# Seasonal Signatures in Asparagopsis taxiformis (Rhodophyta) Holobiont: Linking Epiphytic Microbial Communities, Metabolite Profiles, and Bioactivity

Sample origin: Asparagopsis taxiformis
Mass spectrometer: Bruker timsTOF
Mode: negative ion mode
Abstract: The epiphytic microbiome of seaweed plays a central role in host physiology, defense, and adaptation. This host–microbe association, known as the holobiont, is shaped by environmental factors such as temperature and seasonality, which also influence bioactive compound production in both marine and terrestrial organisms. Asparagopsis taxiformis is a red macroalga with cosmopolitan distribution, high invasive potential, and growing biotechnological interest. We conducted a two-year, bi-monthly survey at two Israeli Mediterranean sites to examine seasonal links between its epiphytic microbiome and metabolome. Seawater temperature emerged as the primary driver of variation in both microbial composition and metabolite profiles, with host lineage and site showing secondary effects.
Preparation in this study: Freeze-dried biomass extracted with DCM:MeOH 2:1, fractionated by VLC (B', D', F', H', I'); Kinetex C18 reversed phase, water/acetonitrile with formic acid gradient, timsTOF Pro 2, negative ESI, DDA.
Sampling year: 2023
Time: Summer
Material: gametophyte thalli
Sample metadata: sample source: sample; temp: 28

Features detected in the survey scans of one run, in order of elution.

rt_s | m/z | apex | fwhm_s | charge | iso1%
648 | 725.4036 | 3.5e3 | 7 | - | -
648 | 525.3104 | 3.5e3 | 85 | - | -
648 | 299.0449 | 3.4e3 | 67 | - | -
648 | 586.4612 | 3.2e3 | 7 | - | -
648 | 598.3702 | 3.0e3 | 35 | - | -
648 | 650.5120 | 2.6e3 | 9 | - | -
648 | 596.3769 | 2.2e3 | 47 | - | -
648 | 651.5197 | 2.0e3 | 34 | - | -
648 | 755.4247 | 2.0e3 | 36 | - | -
648 | 877.5038 | 2.0e3 | 15 | - | -
648 | 645.5125 | 1.8e3 | 67 | - | -
648 | 879.5024 | 1.7e3 | 13 | - | -
650 | 614.5363 | 5.5e3 | 13 | 1 | 37
650 | 718.9581 | 4.8e3 | 15 | - | -
650 | 718.8604 | 4.4e3 | 15 | - | -
650 | 709.4906 | 3.0e3 | 39 | - | -
650 | 746.3462 | 2.9e3 | 22 | - | -
650 | 704.8592 | 2.2e3 | 13 | - | -
650 | 709.4088 | 2.1e3 | 15 | - | -
650 | 720.4039 | 2.1e3 | 17 | - | -
650 | 199.1706 | 2.1e3 | 49 | - | -
650 | 1002.3504 | 1.9e3 | 21 | - | -
650 | 540.3287 | 1.7e3 | 54 | - | -
652 | 719.1078 | 5.7e3 | 13 | 2 | 108
652 | 454.2731 | 5.6e3 | 38 | - | -
652 | 718.6588 | 5.6e3 | 13 | 3 | 83
652 | 718.8921 | 5.6e3 | 15 | - | -
652 | 172.9577 | 5.2e3 | 15 | - | -
652 | 718.8286 | 5.1e3 | 17 | 3 | 95
652 | 719.6405 | 5.0e3 | 11 | 3 | 75
652 | 804.4993 | 4.9e3 | 21 | 1 | 62
652 | 732.5919 | 4.8e3 | 15 | 1 | 59
652 | 840.4771 | 4.6e3 | 21 | 1 | 53
652 | 738.2195 | 4.4e3 | 11 | - | -
652 | 740.2179 | 4.3e3 | 13 | - | -
652 | 719.9144 | 4.3e3 | 15 | - | -
652 | 707.4073 | 4.2e3 | 9 | - | -
652 | 719.9994 | 4.1e3 | 11 | - | -
652 | 742.6197 | 4.0e3 | 13 | - | -
652 | 719.4494 | 3.5e3 | 19 | 3 | 145
652 | 527.4471 | 3.5e3 | 42 | - | -
652 | 704.9683 | 3.0e3 | 11 | 2 | 110
652 | 121.0296 | 2.9e3 | 22 | - | -
652 | 727.4170 | 2.9e3 | 17 | - | -
652 | 669.6046 | 2.8e3 | 33 | - | -
652 | 611.4533 | 2.7e3 | 17 | - | -
652 | 514.2727 | 2.7e3 | 13 | - | -
652 | 705.0265 | 2.6e3 | 13 | - | -
652 | 765.5557 | 2.5e3 | 27 | - | -
652 | 705.0019 | 2.5e3 | 13 | - | -
652 | 773.6327 | 2.4e3 | 53 | - | -
652 | 705.8173 | 2.3e3 | 9 | - | -
652 | 704.7686 | 2.3e3 | 11 | 3 | 113
652 | 705.9528 | 2.1e3 | 9 | - | -
652 | 726.6246 | 2.1e3 | 19 | - | -
652 | 705.7645 | 2.0e3 | 9 | - | -
652 | 171.1027 | 1.7e3 | 24 | - | -
652 | 697.4080 | 1.7e3 | 17 | - | -
652 | 625.3982 | 1.6e3 | 52 | - | -
654 | 718.6940 | 6.2e3 | 13 | 3 | 79
654 | 787.5517 | 6.1e3 | 17 | 1 | 38
654 | 719.6871 | 6.1e3 | 15 | 2 | 48
654 | 718.7583 | 6.1e3 | 15 | - | -
654 | 737.4701 | 6.1e3 | 44 | 1 | 54
654 | 569.3288 | 6.0e3 | 21 | 1 | 47
654 | 1175.7749 | 6.0e3 | 15 | 1 | 80
654 | 864.5215 | 6.0e3 | 21 | 1 | 45
654 | 718.7942 | 5.9e3 | 15 | 3 | 74
654 | 718.9367 | 5.8e3 | 19 | 1 | 70
654 | 681.4127 | 5.8e3 | 9 | - | -
654 | 719.0749 | 5.6e3 | 11 | 1 | 67
654 | 549.3835 | 5.5e3 | 73 | 1 | 49
654 | 850.5057 | 5.4e3 | 22 | - | -
654 | 718.6688 | 5.0e3 | 15 | 3 | 92
654 | 719.7537 | 5.0e3 | 15 | 3 | 75
654 | 761.5767 | 5.0e3 | 61 | 1 | 73
654 | 718.4805 | 4.8e3 | 13 | - | -
654 | 479.3052 | 4.5e3 | 38 | - | -
654 | 719.8465 | 4.5e3 | 17 | 3 | 66
654 | 773.5361 | 4.4e3 | 17 | - | -
654 | 618.2809 | 4.3e3 | 13 | - | -
654 | 501.4163 | 4.1e3 | 58 | - | -
654 | 723.4986 | 4.0e3 | 28 | 1 | 56
654 | 669.4109 | 3.9e3 | 13 | - | -
654 | 719.9671 | 3.9e3 | 13 | - | -
654 | 725.4416 | 3.8e3 | 17 | - | -
654 | 611.3835 | 3.8e3 | 33 | - | -
654 | 357.3198 | 3.8e3 | 38 | - | -
654 | 720.0224 | 3.7e3 | 17 | - | -
654 | 756.6353 | 3.6e3 | 13 | 1 | 68
654 | 815.5884 | 3.3e3 | 21 | - | -
654 | 680.6194 | 3.3e3 | 17 | - | -
654 | 720.1627 | 3.0e3 | 13 | 3 | 89
654 | 855.4043 | 3.0e3 | 18 | - | -
654 | 585.3607 | 3.0e3 | 37 | - | -
654 | 720.2301 | 2.9e3 | 15 | - | -
654 | 705.0826 | 2.8e3 | 9 | - | -
654 | 481.3029 | 2.6e3 | 111 | - | -
654 | 704.9398 | 2.6e3 | 13 | - | -
654 | 705.0564 | 2.6e3 | 13 | - | -
654 | 704.8396 | 2.5e3 | 11 | 3 | 100
654 | 705.1448 | 2.5e3 | 13 | - | -
654 | 103.0038 | 2.5e3 | 24 | - | -
654 | 801.5720 | 2.4e3 | 30 | - | -
654 | 717.5741 | 2.4e3 | 35 | - | -
654 | 715.4198 | 2.4e3 | 8 | - | -
654 | 1173.7596 | 2.4e3 | 9 | - | -
654 | 718.1551 | 2.4e3 | 11 | - | -
654 | 706.5270 | 2.3e3 | 11 | - | -
654 | 554.2854 | 2.2e3 | 7 | - | -
654 | 657.3347 | 2.1e3 | 31 | - | -
654 | 749.5416 | 2.1e3 | 42 | - | -
654 | 779.5729 | 2.1e3 | 32 | - | -
654 | 455.2709 | 2.0e3 | 35 | - | -
654 | 740.6400 | 1.8e3 | 24 | - | -
656 | 899.4747 | 5.9e3 | 9 | - | -
656 | 867.5269 | 5.6e3 | 8 | - | -
656 | 723.4543 | 5.0e3 | 78 | 1 | 61
656 | 221.0673 | 4.6e3 | 70 | - | -
656 | 539.3263 | 4.3e3 | 49 | - | -
656 | 561.4383 | 4.3e3 | 47 | - | -
656 | 515.2814 | 3.5e3 | 51 | - | -
656 | 720.0583 | 3.5e3 | 15 | 2 | 104
656 | 226.8349 | 3.4e3 | 116 | - | -
656 | 691.5778 | 3.2e3 | 81 | - | -
656 | 647.3061 | 2.6e3 | 27 | - | -
656 | 755.5266 | 2.6e3 | 27 | 1 | 63
656 | 443.1414 | 2.5e3 | 66 | - | -
656 | 819.4266 | 2.4e3 | 18 | - | -
656 | 605.4459 | 2.4e3 | 55 | - | -
656 | 735.5266 | 2.3e3 | 72 | - | -
656 | 555.3097 | 2.2e3 | 76 | - | -
656 | 704.6801 | 2.1e3 | 11 | 2 | 118
656 | 174.0773 | 2.1e3 | 41 | - | -
656 | 569.2825 | 2.1e3 | 51 | - | -
656 | 511.2608 | 2.1e3 | 104 | - | -
656 | 733.4341 | 1.9e3 | 78 | - | -
656 | 129.0558 | 1.8e3 | 20 | - | -
658 | 411.3845 | 3.8e3 | 8 | - | -
658 | 485.2714 | 3.7e3 | 64 | - | -
658 | 845.6366 | 3.6e3 | 29 | 1 | 73
658 | 537.3950 | 3.5e3 | 48 | - | -
658 | 710.2635 | 3.4e3 | 19 | - | -
658 | 466.0327 | 3.4e3 | 8 | - | -
658 | 857.4606 | 3.2e3 | 9 | - | -
658 | 855.4608 | 3.0e3 | 8 | - | -
658 | 903.4468 | 2.8e3 | 9 | - | -
658 | 510.2630 | 2.7e3 | 86 | - | -
658 | 311.1175 | 2.4e3 | 95 | - | -
658 | 425.1852 | 2.1e3 | 61 | - | -
658 | 601.3555 | 1.6e3 | 26 | - | -
658 | 526.3128 | 1.6e3 | 20 | - | -
659 | 893.4715 | 6.0e3 | 22 | 1 | 53
659 | 288.7786 | 3.9e3 | 41 | - | -
659 | 452.0169 | 3.0e3 | 8 | - | -
659 | 683.3379 | 2.0e3 | 9 | - | -
659 | 253.0933 | 1.9e3 | 56 | - | -
661 | 506.8976 | 3.7e3 | 11 | 2 | 72
661 | 363.1849 | 2.4e3 | 89 | - | -
663 | 170.8451 | 5.4e3 | 65 | - | -
663 | 673.5071 | 3.7e3 | 20 | - | -
663 | 377.2943 | 1.8e3 | 25 | - | -
663 | 411.1697 | 1.7e3 | 22 | - | -
665 | 566.4793 | 3.6e3 | 9 | - | -
665 | 580.4942 | 3.3e3 | 9 | - | -
665 | 383.1748 | 2.9e3 | 66 | - | -
665 | 100.9260 | 2.7e3 | 42 | - | -
665 | 237.0987 | 2.0e3 | 87 | - | -
665 | 221.1547 | 1.8e3 | 37 | - | -
665 | 596.4901 | 1.5e3 | 10 | - | -
665 | 809.5396 | 1.3e3 | 10 | - | -
665 | 187.8769 | 1.3e3 | 9 | - | -
667 | 983.4132 | 4.6e3 | 10 | 1 | 61
667 | 973.3862 | 4.2e3 | 10 | 1 | 48
667 | 436.8554 | 3.1e3 | 7 | - | -
667 | 711.4227 | 2.9e3 | 7 | - | -
667 | 759.6173 | 2.8e3 | 78 | 1 | 68
667 | 124.9244 | 2.0e3 | 32 | - | -
667 | 937.4093 | 1.9e3 | 8 | - | -
667 | 556.4510 | 1.7e3 | 7 | - | -
667 | 332.7277 | 1.6e3 | 9 | - | -
667 | 695.5462 | 1.1e3 | 10 | - | -
668 | 564.3447 | 5.3e3 | 7 | - | -
668 | 521.9034 | 4.7e3 | 10 | 1 | 30
668 | 115.9207 | 3.6e3 | 55 | - | -
668 | 320.9981 | 3.2e3 | 14 | - | -
668 | 127.0014 | 2.7e3 | 61 | - | -
668 | 365.2186 | 2.6e3 | 65 | - | -
668 | 144.9649 | 2.3e3 | 33 | - | -
668 | 665.5362 | 1.2e3 | 14 | - | -
668 | 352.2045 | 1.2e3 | 14 | - | -
670 | 302.9875 | 3.0e3 | 11 | - | -
670 | 919.4440 | 2.2e3 | 13 | - | -
670 | 123.9021 | 1.9e3 | 24 | - | -
670 | 417.3746 | 1.9e3 | 9 | - | -
670 | 591.4308 | 1.8e3 | 21 | - | -
670 | 254.9863 | 1.6e3 | 8 | - | -
670 | 797.5445 | 1.5e3 | 16 | - | -
670 | 847.5559 | 1.5e3 | 9 | - | -
670 | 683.6380 | 1.4e3 | 7 | - | -
670 | 134.8652 | 1.1e3 | 12 | - | -
672 | 544.4500 | 5.8e3 | 11 | 1 | 37
672 | 508.4737 | 4.3e3 | 11 | 1 | 43
672 | 404.3275 | 1.2e3 | 12 | - | -
673 | 831.5825 | 2.5e3 | 10 | - | -
673 | 817.5672 | 2.2e3 | 7 | - | -
673 | 861.5739 | 1.8e3 | 12 | - | -
675 | 692.3755 | 4.4e3 | 13 | 1 | 40
675 | 101.9338 | 2.2e3 | 67 | - | -
675 | 730.5759 | 2.0e3 | 13 | - | -
675 | 811.5563 | 1.9e3 | 28 | - | -
675 | 740.6050 | 1.3e3 | 8 | - | -
676 | 829.5686 | 2.1e3 | 20 | - | -
676 | 694.5983 | 2.1e3 | 15 | - | -
676 | 549.4222 | 1.6e3 | 19 | - | -
676 | 367.3006 | 1.4e3 | 16 | - | -
676 | 844.5874 | 1.1e3 | 10 | - | -
677 | 613.5054 | 1.4e3 | 10 | - | -
680 | 476.2757 | 4.8e3 | 10 | 1 | 43
680 | 496.2823 | 4.7e3 | 11 | - | -
680 | 556.3018 | 3.3e3 | 11 | - | -
680 | 363.3273 | 2.9e3 | 7 | - | -
680 | 391.0212 | 2.8e3 | 10 | - | -
680 | 305.0039 | 1.9e3 | 5 | - | -
680 | 666.3030 | 1.8e3 | 11 | - | -
680 | 536.2951 | 1.6e3 | 5 | - | -
680 | 687.5074 | 1.3e3 | 7 | - | -
681 | 405.0370 | 3.5e3 | 11 | - | -
681 | 332.2963 | 2.1e3 | 7 | - | -
685 | 134.8653 | 1.2e3 | 9 | - | -
686 | 445.3683 | 4.0e3 | 9 | 1 | 29
686 | 505.3893 | 3.7e3 | 7 | - | -
686 | 491.3739 | 3.3e3 | 6 | - | -
687 | 497.3398 | 2.0e3 | 4 | - | -
688 | 720.2980 | 3.2e3 | 6 | - | -
688 | 556.4946 | 1.6e3 | 7 | - | -
689 | 674.2887 | 1.8e3 | 9 | - | -
689 | 570.5101 | 1.6e3 | 9 | - | -
689 | 461.3628 | 1.4e3 | 6 | - | -
690 | 328.2860 | 1.6e3 | 4 | - | -
691 | 695.4268 | 2.1e3 | 9 | - | -
691 | 244.8282 | 2.0e3 | 40 | - | -
691 | 973.3865 | 1.6e3 | 14 | - | -
691 | 975.3842 | 1.5e3 | 11 | - | -
692 | 997.4316 | 2.1e3 | 18 | - | -
693 | 316.8895 | 2.0e3 | 17 | - | -
696 | 237.9160 | 4.1e3 | 19 | - | -
696 | 234.9207 | 1.8e3 | 13 | - | -
696 | 314.8936 | 1.4e3 | 7 | - | -
697 | 374.8603 | 1.3e3 | 10 | - | -
698 | 240.9081 | 4.6e3 | 18 | - | -
698 | 376.8559 | 3.2e3 | 18 | - | -
698 | 239.9119 | 2.8e3 | 19 | - | -
698 | 174.8874 | 2.8e3 | 18 | - | -
699 | 378.8521 | 3.2e3 | 17 | - | -
699 | 154.9474 | 3.2e3 | 26 | - | -
699 | 440.8142 | 2.0e3 | 5 | - | -
699 | 174.9541 | 1.8e3 | 8 | - | -
700 | 176.9494 | 3.2e3 | 24 | - | -
700 | 298.8790 | 3.1e3 | 13 | - | -
700 | 100.9678 | 2.8e3 | 17 | - | -
700 | 201.8931 | 2.5e3 | 12 | - | -
700 | 216.8541 | 2.4e3 | 39 | - | -
700 | 184.8637 | 2.2e3 | 17 | - | -
700 | 380.8478 | 1.7e3 | 11 | - | -
700 | 438.8174 | 1.7e3 | 8 | - | -
700 | 382.8419 | 1.4e3 | 11 | - | -
700 | 358.8449 | 1.2e3 | 8 | - | -
702 | 178.9451 | 6.3e3 | 15 | - | -
702 | 320.8810 | 4.0e3 | 10 | - | -
702 | 416.8145 | 3.8e3 | 13 | 1 | 38
702 | 137.8919 | 2.7e3 | 18 | - | -
702 | 300.8747 | 2.5e3 | 12 | - | -
702 | 356.8483 | 2.4e3 | 26 | - | -
702 | 119.9245 | 1.9e3 | 9 | - | -
702 | 420.9714 | 1.3e3 | 6 | - | -
702 | 160.9346 | 1.3e3 | 9 | - | -
703 | 278.8716 | 6.4e3 | 16 | - | -
703 | 180.9408 | 5.2e3 | 12 | - | -
703 | 436.8204 | 2.7e3 | 10 | - | -
703 | 511.1816 | 2.2e3 | 12 | - | -
703 | 256.8472 | 1.7e3 | 8 | - | -
703 | 384.8360 | 1.2e3 | 8 | - | -
704 | 158.9390 | 3.9e3 | 20 | - | -
704 | 178.8443 | 1.8e3 | 9 | - | -
704 | 156.9434 | 1.7e3 | 18 | - | -
704 | 799.6199 | 1.3e3 | 11 | - | -
705 | 135.8949 | 6.2e3 | 22 | - | -
705 | 277.8747 | 5.7e3 | 16 | - | -
705 | 132.9003 | 3.2e3 | 21 | - | -
707 | 196.9023 | 5.2e3 | 80 | - | -
707 | 134.9733 | 1.9e3 | 64 | - | -
707 | 196.8694 | 1.5e3 | 13 | - | -
708 | 354.8531 | 3.8e3 | 17 | - | -
709 | 274.8801 | 3.4e3 | 16 | - | -
712 | 116.9726 | 1.7e3 | 32 | - | -
713 | 410.8234 | 1.2e3 | 9 | - | -
714 | 248.8953 | 1.6e3 | 13 | - | -
714 | 368.8365 | 1.1e3 | 10 | - | -
715 | 246.8983 | 4.4e3 | 20 | - | -
715 | 118.9519 | 3.4e3 | 25 | - | -
715 | 180.9264 | 2.5e3 | 24 | - | -
716 | 286.8910 | 3.9e3 | 19 | - | -
717 | 352.8613 | 5.3e3 | 21 | - | -
717 | 288.8883 | 1.5e3 | 15 | - | -
719 | 226.8306 | 3.3e3 | 44 | - | -
719 | 392.8554 | 3.2e3 | 25 | - | -
719 | 458.8276 | 2.4e3 | 55 | - | -
719 | 429.2132 | 1.8e3 | 12 | - | -
719 | 498.8195 | 1.5e3 | 11 | - | -
720 | 156.9213 | 2.4e3 | 60 | - | -
721 | 178.9031 | 3.2e3 | 54 | - | -
724 | 390.8321 | 2.7e3 | 46 | - | -
724 | 240.8710 | 2.7e3 | 14 | - | -
724 | 215.8379 | 1.3e3 | 11 | - | -
725 | 350.8396 | 3.3e3 | 43 | - | -
725 | 192.9116 | 2.0e3 | 59 | - | -
725 | 237.8718 | 1.7e3 | 14 | - | -
725 | 368.8842 | 1.6e3 | 47 | - | -
726 | 244.8753 | 5.4e3 | 47 | - | -
726 | 162.8938 | 2.0e3 | 21 | - | -
726 | 428.8596 | 1.9e3 | 22 | - | -
726 | 159.8939 | 1.5e3 | 9 | - | -
726 | 160.8927 | 1.4e3 | 11 | - | -
727 | 540.8203 | 2.2e3 | 45 | - | -
727 | 238.8704 | 1.8e3 | 20 | - | -
727 | 362.8905 | 1.5e3 | 12 | - | -
727 | 468.8548 | 1.3e3 | 11 | - | -
728 | 322.8974 | 1.5e3 | 13 | - | -
729 | 141.0170 | 4.7e3 | 129 | - | -
729 | 310.9355 | 2.5e3 | 60 | - | -
729 | 580.8130 | 2.1e3 | 39 | - | -
729 | 414.8654 | 1.5e3 | 8 | - | -
729 | 256.9274 | 1.2e3 | 10 | - | -
730 | 416.8996 | 2.9e3 | 37 | - | -
730 | 270.9428 | 2.5e3 | 67 | - | -
730 | 562.8003 | 2.0e3 | 39 | - | -
730 | 482.8718 | 1.8e3 | 34 | - | -
730 | 428.8375 | 1.8e3 | 25 | - | -
730 | 930.6893 | 1.6e3 | 23 | - | -
730 | 646.7867 | 1.5e3 | 19 | - | -
730 | 328.8886 | 1.3e3 | 12 | - | -
731 | 718.7619 | 3.2e3 | 28 | - | -
731 | 456.8043 | 2.9e3 | 36 | - | -
731 | 522.8065 | 2.5e3 | 35 | - | -
731 | 665.7806 | 2.3e3 | 20 | - | -
731 | 474.8484 | 1.6e3 | 40 | - | -
731 | 620.7859 | 1.5e3 | 18 | - | -
732 | 546.8254 | 5.0e3 | 30 | - | -
732 | 416.8423 | 4.5e3 | 45 | - | -
732 | 824.7251 | 4.4e3 | 25 | - | -
732 | 138.9107 | 3.3e3 | 60 | - | -
732 | 579.8125 | 3.1e3 | 20 | - | -
732 | 375.8555 | 3.0e3 | 26 | - | -
732 | 840.7000 | 1.8e3 | 15 | - | -
732 | 355.8743 | 1.5e3 | 20 | - | -
732 | 184.9684 | 1.5e3 | 32 | - | -
732 | 652.7903 | 1.4e3 | 19 | - | -
732 | 216.9344 | 1.4e3 | 9 | - | -
732 | 734.7371 | 1.3e3 | 7 | - | -
732 | 593.8081 | 1.2e3 | 7 | - | -
733 | 176.8955 | 4.4e3 | 57 | - | -
733 | 632.7951 | 3.1e3 | 16 | - | -
733 | 640.7826 | 2.3e3 | 28 | - | -
733 | 559.8159 | 2.1e3 | 27 | - | -
733 | 395.8515 | 1.9e3 | 22 | - | -
733 | 381.8760 | 1.8e3 | 26 | - | -
733 | 534.8195 | 1.3e3 | 25 | - | -
733 | 335.9004 | 1.2e3 | 10 | - | -
734 | 434.8550 | 3.0e3 | 46 | - | -
734 | 685.7763 | 2.1e3 | 18 | - | -
734 | 587.7993 | 1.6e3 | 16 | - | -
736 | 246.9428 | 2.4e3 | 45 | - | -
736 | 496.7966 | 1.7e3 | 31 | - | -
736 | 373.8860 | 1.6e3 | 25 | - | -
736 | 562.7697 | 1.3e3 | 10 | - | -
737 | 140.9783 | 4.5e3 | 43 | - | -
737 | 408.8562 | 2.4e3 | 34 | - | -
737 | 628.7715 | 1.9e3 | 29 | - | -
738 | 350.8705 | 4.4e3 | 47 | - | -
738 | 456.8349 | 3.5e3 | 34 | - | -
738 | 376.9071 | 3.1e3 | 53 | - | -
738 | 401.8712 | 3.0e3 | 34 | 1 | 43
738 | 417.8616 | 2.5e3 | 41 | - | -
739 | 272.8837 | 4.6e3 | 82 | - | -
739 | 284.8677 | 3.1e3 | 44 | - | -
739 | 142.9963 | 1.6e3 | 17 | - | -
739 | 641.7792 | 1.3e3 | 6 | - | -
740 | 384.8771 | 2.7e3 | 38 | - | -
740 | 375.8703 | 2.3e3 | 32 | - | -
741 | 564.7928 | 1.7e3 | 30 | - | -
741 | 364.8755 | 1.5e3 | 46 | - | -
741 | 450.8396 | 1.3e3 | 12 | - | -
741 | 348.8885 | 1.1e3 | 13 | - | -
742 | 166.9577 | 1.9e3 | 44 | - | -
742 | 670.7572 | 1.6e3 | 17 | - | -
743 | 476.8371 | 1.6e3 | 17 | - | -
744 | 172.8432 | 1.4e3 | 36 | - | -
746 | 162.9602 | 3.9e3 | 54 | - | -
746 | 370.8732 | 2.5e3 | 48 | - | -
